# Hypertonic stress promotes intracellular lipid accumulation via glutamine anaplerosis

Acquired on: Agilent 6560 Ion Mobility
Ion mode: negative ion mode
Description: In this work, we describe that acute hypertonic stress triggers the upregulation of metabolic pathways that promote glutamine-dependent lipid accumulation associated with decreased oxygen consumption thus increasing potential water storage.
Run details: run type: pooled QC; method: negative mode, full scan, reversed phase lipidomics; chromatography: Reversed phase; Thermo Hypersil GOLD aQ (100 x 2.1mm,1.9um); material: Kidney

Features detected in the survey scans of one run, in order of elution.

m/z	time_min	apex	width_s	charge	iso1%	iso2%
615.0281	3.56	9.8e3	40	-	-	-
397.0114	3.56	9.8e3	51	-	-	-
623.0311	3.56	9.6e3	39	-	-	-
637.0300	3.56	9.3e3	39	1	40	-
403.0111	3.56	9.2e3	56	-	-	-
669.0256	3.56	8.9e3	10	-	-	-
589.0289	3.56	8.8e3	41	-	-	-
823.0466	3.56	8.4e3	41	-	-	-
304.9972	3.56	8.4e3	22	-	-	-
759.0397	3.56	8.2e3	39	-	-	-
777.0435	3.56	7.9e3	41	-	-	-
831.0491	3.56	7.7e3	39	-	-	-
433.0122	3.57	1.2e4	47	-	-	-
587.0236	3.57	1.2e4	35	-	-	-
467.0148	3.57	1.0e4	46	-	-	-
677.0329	3.57	1.0e4	31	-	-	-
603.0276	3.57	9.4e3	35	-	-	-
335.0031	3.57	9.2e3	48	-	-	-
365.0073	3.57	8.9e3	17	-	-	-
276.9973	3.57	8.1e3	7	-	-	-
549.0209	3.59	1.1e4	41	-	-	-
743.0393	3.59	9.5e3	41	-	-	-
659.0319	3.59	9.5e3	40	-	-	-
575.0267	3.59	9.1e3	42	-	-	-
443.0148	3.59	9.1e3	49	-	-	-
657.0343	3.59	9.1e3	47	-	-	-
765.0423	3.59	8.8e3	39	-	-	-
293.1762	3.59	7.9e3	27	-	-	-
257.1755	3.61	1.1e4	19	-	-	-
621.0303	3.61	9.8e3	44	-	-	-
427.0119	3.61	9.3e3	19	-	-	-
525.0227	3.61	9.0e3	49	-	-	-
635.0307	3.61	8.9e3	50	-	-	-
667.0339	3.61	8.3e3	34	-	-	-
755.0418	3.61	8.1e3	42	-	-	-
821.0480	3.61	7.9e3	41	-	-	-
493.0191	3.62	1.0e4	47	-	-	-
411.0107	3.62	9.6e3	35	-	-	-
429.0136	3.62	8.6e3	45	-	-	-
703.0396	3.62	8.4e3	41	-	-	-
